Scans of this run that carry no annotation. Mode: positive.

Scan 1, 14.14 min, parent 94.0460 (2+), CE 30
53.0398 <0.04>
54.0351 <0.45>
59.5222 <0.15>
68.5275 <0.10>
71.0302 <0.98>
71.4261 <0.04>
71.5311 <0.08>
72.0291 <0.07>
79.6791 <0.03>
79.6842 <0.04>
80.0354 <1.00>
80.5366 <0.04>
81.0342 <0.07>
82.5383 <0.25>
82.8307 <0.04>
83.0385 <0.04>
89.0266 <0.04>
91.5435 <0.07>
96.0451 <0.04>
118.0359 <0.04>
146.8383 <0.04>

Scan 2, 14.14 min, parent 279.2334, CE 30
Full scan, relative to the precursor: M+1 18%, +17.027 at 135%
67.0556 <0.35>
69.0712 <0.27>
79.0556 <0.08>
81.0710 <0.87>
83.0868 <0.17>
87.8925 <0.07>
90.9782 <0.08>
93.0710 <0.13>
95.0865 <1.00>
107.0867 <0.12>
109.1027 <0.47>
121.1022 <0.57>
135.1178 <0.42>
137.1341 <0.11>
147.1175 <0.15>
149.0245 <0.46>
149.1341 <0.12>
161.1339 <0.13>
209.1073 <0.07>
223.0768 <0.15>
279.2306 <0.09>

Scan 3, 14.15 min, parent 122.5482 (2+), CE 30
56.9659 <0.31>
67.5108 <0.12>
70.0135 <0.05>
76.5162 <0.15>
79.0189 <0.55>
88.0242 <1.00>
88.5260 <0.05>
90.5267 <0.10>
97.0295 <0.13>
99.5319 <0.16>

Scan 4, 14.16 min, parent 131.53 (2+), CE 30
76.5163 <0.06>
77.9994 <0.06>
85.5215 <0.07>
87.0051 <1.00>
87.5064 <0.10>
88.0052 <0.61>
88.0242 <0.12>
89.0029 <0.18>
96.0104 <0.23>
97.0105 <1.00>
98.0082 <0.33>
98.5131 <0.24>
99.5131 <0.48>
100.5109 <0.15>
106.0157 <0.15>
108.5185 <0.21>
109.5162 <0.06>
111.0214 <0.10>
113.9646 <0.13>
115.9650 <0.09>
116.9727 <0.05>
133.9756 <0.11>

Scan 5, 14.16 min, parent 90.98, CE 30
52.2724 <0.63>
52.8301 <0.62>
59.4017 <0.72>
68.5468 <0.78>
72.0818 <1.00>
72.9744 <0.63>
82.1416 <0.61>

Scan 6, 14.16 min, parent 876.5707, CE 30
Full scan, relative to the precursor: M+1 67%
86.0976 <0.36>
146.9827 <1.00>
362.7801 <0.06>
419.7984 <0.07>
603.5369 <0.14>
625.5137 <0.50>

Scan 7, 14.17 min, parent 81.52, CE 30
51.0090 <0.11>
54.0351 <1.00>

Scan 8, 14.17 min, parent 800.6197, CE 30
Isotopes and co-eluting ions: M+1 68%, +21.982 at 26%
86.0976 <0.07>
184.0745 <1.00>

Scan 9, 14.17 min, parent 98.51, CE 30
56.0507 <0.03>
57.0460 <1.00>
58.0299 <0.03>

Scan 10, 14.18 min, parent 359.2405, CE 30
82.0872 <0.03>
166.0586 <0.03>
252.0111 <0.03>
318.2419 <0.22>
359.2406 <1.00>

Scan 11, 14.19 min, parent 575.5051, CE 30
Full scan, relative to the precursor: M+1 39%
55.0552 <0.18>
57.0709 <1.00>
59.8894 <0.14>
67.0553 <0.81>
69.0710 <0.18>
71.0865 <0.32>
81.0706 <0.92>
83.0863 <0.25>
85.1021 <0.58>
93.0707 <0.23>
95.0865 <0.87>
109.1024 <0.69>
123.1177 <0.29>
131.0442 <0.15>
279.9653 <0.14>

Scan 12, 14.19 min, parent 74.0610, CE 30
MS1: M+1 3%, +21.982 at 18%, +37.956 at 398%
52.2686 <0.01>
56.0505 <0.39>
57.0345 <0.18>
58.0299 <0.01>
58.6778 <0.01>
60.9042 <0.01>
64.2622 <0.01>
67.8249 <0.01>
74.0609 <1.00>

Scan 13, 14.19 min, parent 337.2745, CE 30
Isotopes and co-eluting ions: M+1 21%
57.0454 <0.14>
57.0708 <0.19>
67.0553 <0.62>
69.0707 <0.34>
81.0707 <1.00>
83.0865 <0.27>
92.0996 <0.25>
95.0864 <0.93>
97.1019 <0.21>
109.1019 <0.33>
119.0861 <0.20>
337.2741 <0.16>

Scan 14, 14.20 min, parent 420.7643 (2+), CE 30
66.4695 <0.06>
79.0554 <0.07>
83.9927 <0.07>
86.0972 <0.56>
90.9777 <0.06>
93.0376 <0.09>
112.2057 <0.07>
146.9830 <0.07>
151.2840 <0.07>
155.5737 <0.07>
163.0170 <0.10>
207.2481 <0.07>
280.3624 <0.07>
331.1340 <0.08>
333.1523 <0.32>
335.1666 <1.00>
447.2865 <0.09>
471.3606 <0.07>
506.3607 <0.73>
507.3615 <0.13>
703.3581 <0.09>
783.1399 <0.08>

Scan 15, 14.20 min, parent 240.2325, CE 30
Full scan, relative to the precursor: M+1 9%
57.0710 <0.79>
58.0663 <0.31>
60.0455 <0.90>
69.0710 <1.00>
71.0866 <0.25>
83.0864 <0.57>
85.1021 <0.19>
95.0866 <0.18>
97.1021 <0.49>
111.1179 <0.67>
123.1172 <0.25>
153.0412 <0.14>
188.1607 <0.12>
198.2233 <0.54>
202.1852 <0.14>
240.2334 <0.32>

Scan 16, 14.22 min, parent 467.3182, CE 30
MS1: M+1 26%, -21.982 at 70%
63.9183 <0.15>
99.9071 <0.15>
310.6751 <0.16>
467.3166 <1.00>

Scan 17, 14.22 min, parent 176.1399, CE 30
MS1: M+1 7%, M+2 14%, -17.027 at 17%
88.0222 <0.06>
118.0867 <1.00>
130.0659 <0.13>
149.0234 <0.04>

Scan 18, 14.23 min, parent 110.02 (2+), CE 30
72.9379 <0.04>
77.9996 <0.03>
86.5064 <0.06>
87.0048 <1.00>
87.5062 <0.06>
96.0101 <0.30>
97.0101 <0.05>
98.5128 <0.13>
113.9643 <0.20>
131.9747 <0.18>

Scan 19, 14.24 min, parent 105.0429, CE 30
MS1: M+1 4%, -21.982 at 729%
58.0660 <0.18>
60.0452 <0.04>
60.0818 <0.20>
64.0167 <1.00>

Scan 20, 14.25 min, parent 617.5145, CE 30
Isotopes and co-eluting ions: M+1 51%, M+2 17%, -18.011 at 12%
55.0551 <0.15>
57.0708 <0.19>
67.0550 <0.44>
69.0709 <0.43>
81.0707 <0.81>
83.0863 <0.55>
93.0706 <0.17>
95.0863 <1.00>
97.1018 <0.37>
107.0862 <0.33>
109.1017 <0.56>
121.1018 <0.46>
123.1174 <0.29>
133.1019 <0.18>
135.1178 <0.35>
137.1329 <0.15>
149.1325 <0.17>
261.2219 <0.16>
339.2914 <0.15>
525.4682 <0.16>
599.5043 <0.19>
617.5117 <0.17>

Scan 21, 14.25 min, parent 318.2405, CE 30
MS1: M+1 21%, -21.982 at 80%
126.0177 <0.01>
144.0903 <0.01>
156.1372 <0.01>
226.7540 <0.01>
318.2404 <1.00>

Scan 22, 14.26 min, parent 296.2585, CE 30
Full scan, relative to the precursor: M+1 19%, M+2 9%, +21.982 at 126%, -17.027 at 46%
55.0553 <0.16>
57.0708 <0.32>
67.0551 <0.43>
69.0709 <0.41>
71.0865 <0.32>
79.0548 <0.22>
81.0706 <0.73>
83.0864 <0.50>
93.0706 <0.43>
95.0862 <0.70>
97.1017 <0.24>
107.0863 <0.52>
109.1017 <0.45>
121.1018 <1.00>
123.1175 <0.22>
133.1015 <0.18>
135.1172 <0.69>
137.1327 <0.16>
149.1328 <0.23>
161.1332 <0.15>
233.2269 <0.34>
261.2220 <0.23>

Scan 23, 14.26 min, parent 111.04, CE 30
77.9993 <0.05>
87.0048 <1.00>
88.0049 <0.07>
96.0101 <0.27>
97.0103 <0.12>
98.0083 <0.04>

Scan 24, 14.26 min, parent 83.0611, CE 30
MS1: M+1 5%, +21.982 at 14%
51.1554 <0.56>
54.9495 <0.49>
68.3299 <0.59>
69.3470 <0.48>
69.5760 <0.60>
72.5866 <0.62>
76.7906 <0.58>
83.0613 <1.00>

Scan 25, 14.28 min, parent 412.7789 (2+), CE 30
59.1011 <0.04>
86.0975 <0.49>
120.9437 <0.04>
125.0006 <0.07>
132.9342 <0.05>
163.0156 <0.08>
319.1963 <0.62>
320.1989 <0.09>
337.2067 <1.00>
338.2103 <0.23>
360.2226 <0.10>
367.4948 <0.05>
447.2913 <0.08>
448.2895 <0.06>
506.3622 <0.90>
507.3669 <0.29>
511.7267 <0.05>

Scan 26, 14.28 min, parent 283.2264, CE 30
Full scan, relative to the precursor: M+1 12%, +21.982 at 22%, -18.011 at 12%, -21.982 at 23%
57.0710 <0.68>
69.0709 <1.00>
71.0865 <0.36>
84.8772 <0.37>
93.0709 <0.40>
97.1021 <0.70>
111.1170 <0.42>
202.1171 <0.38>
283.2255 <0.93>

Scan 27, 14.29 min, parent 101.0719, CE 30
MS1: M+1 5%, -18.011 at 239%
59.0615 <0.37>
60.0453 <1.00>

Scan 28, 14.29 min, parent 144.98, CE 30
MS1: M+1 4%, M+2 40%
59.0614 <0.03>
62.9301 <0.16>
103.9563 <0.03>
121.9668 <1.00>
144.9828 <0.10>

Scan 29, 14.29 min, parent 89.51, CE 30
55.0554 <0.19>
72.0455 <0.26>
72.0817 <1.00>

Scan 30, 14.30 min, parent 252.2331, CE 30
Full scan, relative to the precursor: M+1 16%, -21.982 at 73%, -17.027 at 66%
65.9403 <0.27>
69.0709 <0.40>
70.0719 <0.26>
81.0706 <0.35>
92.1059 <0.44>
95.0863 <1.00>
109.1015 <0.38>
151.1476 <0.28>
183.0169 <0.26>

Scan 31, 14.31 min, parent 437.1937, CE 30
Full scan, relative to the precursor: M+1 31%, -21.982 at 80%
93.0549 <0.12>
347.1375 <0.07>
390.1586 <0.08>
437.1937 <1.00>

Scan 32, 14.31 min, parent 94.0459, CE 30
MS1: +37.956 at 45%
54.0350 <0.23>
59.0513 <0.03>
62.0249 <0.03>
71.0300 <1.00>
72.0290 <0.05>
80.0353 <0.37>

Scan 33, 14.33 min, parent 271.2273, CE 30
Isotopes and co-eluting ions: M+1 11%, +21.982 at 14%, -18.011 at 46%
51.0433 <0.17>
57.0345 <0.17>
57.0708 <0.38>
69.0709 <0.30>
71.0865 <0.32>
81.0706 <0.37>
83.0863 <0.19>
95.0864 <1.00>
109.1015 <0.23>
111.1180 <0.18>
123.1177 <0.19>
126.8359 <0.15>
141.1282 <0.22>
217.1957 <0.21>

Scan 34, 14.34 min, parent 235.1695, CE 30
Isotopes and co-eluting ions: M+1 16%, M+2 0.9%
57.0709 <0.15>
179.1071 <0.24>
180.1106 <0.02>
235.1701 <1.00>

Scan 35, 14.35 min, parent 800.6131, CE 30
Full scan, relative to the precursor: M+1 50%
86.0974 <0.06>
184.0741 <1.00>

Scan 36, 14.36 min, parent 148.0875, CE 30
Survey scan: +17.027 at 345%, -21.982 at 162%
59.0502 <0.04>
64.9282 <0.20>
84.0452 <0.17>
102.0554 <0.03>
123.9650 <1.00>
124.0155 <0.04>
124.9692 <0.05>
130.0504 <0.03>
148.0872 <0.33>

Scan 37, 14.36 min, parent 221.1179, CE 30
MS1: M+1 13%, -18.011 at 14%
55.0189 <0.09>
57.0709 <0.17>
161.0965 <1.00>
162.1007 <0.08>
165.0554 <0.34>
175.1124 <0.22>
179.1074 <0.32>
203.1069 <0.15>
221.1169 <0.28>

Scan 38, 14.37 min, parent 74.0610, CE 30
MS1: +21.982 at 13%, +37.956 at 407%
56.0505 <0.47>
57.0345 <0.17>
74.0609 <1.00>

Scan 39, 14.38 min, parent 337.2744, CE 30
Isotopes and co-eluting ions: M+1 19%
55.0551 <0.21>
57.0344 <0.18>
57.0708 <0.16>
67.0551 <0.67>
69.0708 <0.75>
79.0548 <0.11>
81.0706 <1.00>
83.0861 <0.65>
93.0710 <0.14>
95.0863 <0.80>
97.1019 <0.43>
105.0704 <0.11>
107.0858 <0.20>
109.1015 <0.39>
119.0860 <0.16>
121.1014 <0.18>
123.1171 <0.20>
147.1174 <0.14>
149.0721 <0.18>
149.1336 <0.11>
161.1332 <0.12>
337.2730 <0.19>

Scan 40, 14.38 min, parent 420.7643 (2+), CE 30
72.0420 <0.07>
86.0973 <0.58>
93.0375 <0.13>
103.7504 <0.06>
167.5998 <0.06>
185.7285 <0.07>
333.1496 <0.10>
334.1662 <0.09>
335.1662 <1.00>
336.1708 <0.13>
506.3609 <0.83>
507.3617 <0.11>
715.2269 <0.07>

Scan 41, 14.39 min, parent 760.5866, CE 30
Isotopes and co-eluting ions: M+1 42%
86.0973 <0.07>
184.0739 <1.00>
185.0775 <0.04>

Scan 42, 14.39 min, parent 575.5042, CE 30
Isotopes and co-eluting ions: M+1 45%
57.0710 <0.66>
67.0554 <0.96>
69.0710 <0.46>
71.0865 <0.70>
81.0707 <1.00>
83.0864 <0.45>
85.1020 <0.39>
93.0707 <0.16>
95.0864 <0.91>
97.1020 <0.11>
109.1016 <0.60>
123.1172 <0.20>
326.0434 <0.10>
423.0883 <0.08>
427.1212 <0.09>

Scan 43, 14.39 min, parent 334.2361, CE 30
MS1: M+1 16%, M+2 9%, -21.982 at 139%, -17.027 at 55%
59.0613 <0.26>
230.0460 <0.15>
290.9483 <0.11>
334.2357 <1.00>

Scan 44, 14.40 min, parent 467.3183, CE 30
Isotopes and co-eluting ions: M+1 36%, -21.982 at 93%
224.2368 <0.18>
304.2074 <0.19>
450.3122 <0.18>
467.3177 <1.00>

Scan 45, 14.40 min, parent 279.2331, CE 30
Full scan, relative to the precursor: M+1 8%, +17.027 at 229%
57.0710 <0.19>
67.0553 <0.64>
69.0711 <0.40>
71.0866 <0.20>
81.0710 <1.00>
83.0865 <0.36>
93.0709 <0.36>
95.0866 <0.83>
97.1021 <0.19>
99.0814 <0.21>
105.0710 <0.19>
107.0865 <0.17>
109.1018 <0.50>
111.0813 <0.10>
119.0863 <0.14>
121.1022 <0.45>
123.1178 <0.44>
133.1018 <0.14>
135.1176 <0.13>
145.1021 <0.13>
147.1180 <0.21>
149.0242 <0.50>

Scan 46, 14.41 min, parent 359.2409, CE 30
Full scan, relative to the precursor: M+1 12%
123.0046 <0.05>
154.9629 <0.04>
318.2414 <0.21>
329.2305 <0.06>
359.2416 <1.00>

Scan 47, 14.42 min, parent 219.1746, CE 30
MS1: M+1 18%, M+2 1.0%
57.0708 <0.17>
119.0860 <0.01>
135.0817 <0.01>
161.1324 <0.01>
163.1120 <0.05>
177.1283 <0.02>
203.1447 <0.03>
219.1747 <1.00>

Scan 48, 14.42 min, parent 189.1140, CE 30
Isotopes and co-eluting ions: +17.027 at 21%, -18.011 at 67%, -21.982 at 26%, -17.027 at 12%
59.0034 <0.16>
64.0462 <0.15>
68.8865 <0.14>
107.0610 <0.28>
121.9667 <0.19>
148.0871 <0.27>
189.1147 <1.00>

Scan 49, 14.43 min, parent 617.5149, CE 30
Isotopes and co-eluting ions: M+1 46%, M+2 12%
55.0552 <0.17>
57.0709 <0.21>
67.0553 <0.54>
69.0709 <0.45>
81.0709 <0.84>
83.0864 <0.53>
93.0709 <0.34>
95.0866 <1.00>
97.1020 <0.36>
107.0862 <0.39>
109.1021 <0.69>
111.1179 <0.18>
121.1021 <0.50>
123.1179 <0.39>
135.1173 <0.36>
147.1174 <0.18>
149.1330 <0.23>
163.1493 <0.19>
339.2896 <0.23>
525.4693 <0.18>
599.5012 <0.19>
617.5097 <0.25>

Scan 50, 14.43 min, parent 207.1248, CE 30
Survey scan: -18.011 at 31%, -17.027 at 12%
84.9607 <1.00>
102.9712 <0.27>
120.9821 <0.13>
124.0881 <0.03>
125.9872 <0.12>
143.9978 <0.33>
148.0879 <0.04>
162.0089 <0.09>
165.1141 <0.15>
207.1251 <0.03>

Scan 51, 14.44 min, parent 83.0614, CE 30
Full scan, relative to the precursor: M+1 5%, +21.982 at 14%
50.5726 <0.37>
57.9313 <0.33>
67.1863 <0.39>
68.9806 <0.37>
83.0615 <1.00>

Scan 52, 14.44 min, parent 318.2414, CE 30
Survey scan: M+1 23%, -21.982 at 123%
87.0447 <0.03>
318.2411 <1.00>

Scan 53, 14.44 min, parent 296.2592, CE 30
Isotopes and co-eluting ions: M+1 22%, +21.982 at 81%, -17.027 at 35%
57.0709 <0.27>
67.0554 <0.63>
69.0710 <0.70>
71.0867 <0.30>
81.0707 <0.99>
83.0864 <0.40>
93.0707 <0.65>
95.0864 <1.00>
97.1020 <0.23>
107.0864 <0.68>
109.1022 <0.66>
119.0863 <0.26>
121.1019 <0.71>
123.1177 <0.33>
133.1017 <0.22>
135.0815 <0.23>
135.1175 <0.54>
147.1176 <0.21>
149.0966 <0.38>
149.1334 <0.23>
219.2119 <0.29>
251.2370 <0.28>

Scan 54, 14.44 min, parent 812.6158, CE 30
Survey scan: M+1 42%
86.0973 <0.11>
146.9824 <0.03>
184.0739 <1.00>
185.0768 <0.03>

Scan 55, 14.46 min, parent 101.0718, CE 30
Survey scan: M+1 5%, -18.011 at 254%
59.0615 <0.37>
60.0453 <1.00>

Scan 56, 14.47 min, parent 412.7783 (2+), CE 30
75.6715 <0.05>
86.0972 <0.48>
92.1068 <0.07>
125.0009 <0.08>
273.3995 <0.06>
319.1956 <0.52>
337.2055 <1.00>
338.2100 <0.20>
353.4679 <0.05>
371.1647 <0.06>
447.2956 <0.09>
506.3621 <0.85>
507.3662 <0.13>

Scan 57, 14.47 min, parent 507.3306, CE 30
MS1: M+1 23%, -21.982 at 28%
50.0502 <0.01>
59.0614 <0.01>
67.9761 <0.01>
81.9883 <0.01>
91.1131 <0.01>
172.9222 <0.01>
288.0974 <0.01>
388.0501 <0.02>
507.3301 <1.00>

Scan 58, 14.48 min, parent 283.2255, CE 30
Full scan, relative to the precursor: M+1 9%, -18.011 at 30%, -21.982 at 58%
57.0710 <0.44>
69.0709 <0.59>
71.0864 <0.44>
83.0865 <0.31>
85.1019 <0.44>
89.0608 <0.31>
92.1061 <0.72>
94.9901 <0.22>
95.0759 <0.28>
96.0044 <0.23>
97.0656 <0.28>
97.1019 <0.54>
121.1019 <0.43>
132.9552 <0.24>
158.0723 <0.25>
235.2778 <0.26>
264.9253 <0.24>
283.2256 <1.00>

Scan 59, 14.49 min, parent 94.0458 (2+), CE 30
54.0349 <0.51>
55.0552 <0.06>
59.5218 <0.07>
60.1589 <0.07>
60.7459 <0.06>
63.1648 <0.06>
65.6947 <0.06>
67.0553 <0.29>
68.5275 <0.08>
71.0299 <1.00>
71.5306 <0.07>
80.0352 <0.82>
80.5366 <0.08>
82.5380 <0.36>
83.9963 <0.07>
92.1049 <0.08>
95.7452 <0.06>
108.7117 <0.06>

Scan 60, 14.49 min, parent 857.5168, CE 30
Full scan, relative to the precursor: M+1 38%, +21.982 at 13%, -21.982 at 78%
65.9369 <0.04>
75.0668 <0.04>
81.0709 <0.04>
87.1167 <0.03>
92.1071 <0.04>
95.0864 <0.05>
184.0737 <0.04>
202.8230 <0.06>
203.0537 <0.05>
283.0198 <1.00>
374.2615 <0.04>
615.8962 <0.04>

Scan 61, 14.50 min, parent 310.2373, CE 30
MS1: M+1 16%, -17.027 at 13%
57.0708 <0.09>
60.0451 <0.09>
69.0709 <0.14>
81.0707 <0.09>
92.0994 <0.10>
95.0859 <0.11>
121.1019 <0.09>
177.1267 <0.07>
264.2332 <1.00>
292.2273 <0.92>

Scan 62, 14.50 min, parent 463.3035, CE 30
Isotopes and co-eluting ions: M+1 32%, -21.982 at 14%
59.0611 <0.01>
223.9990 <0.01>
254.0683 <0.01>
286.8371 <0.01>
463.3035 <1.00>

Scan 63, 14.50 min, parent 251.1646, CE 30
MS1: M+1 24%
57.0708 <0.27>
61.9326 <0.06>
92.1065 <0.06>
120.0571 <0.50>
125.0970 <0.05>
135.1179 <0.07>
152.0469 <1.00>
162.1039 <0.09>
163.0759 <0.25>
185.9831 <0.07>

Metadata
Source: Zea mays
Instrument: Thermo Q Exactive Orbitrap
Material: Maize kernel
Method: positive mode
Time: 16 days after pollination
Treatment: control temperature (normal day / normal night)
Sample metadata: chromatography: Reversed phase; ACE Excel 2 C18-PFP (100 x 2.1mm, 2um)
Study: 2014 Biotron Experiment Metabolites
Repository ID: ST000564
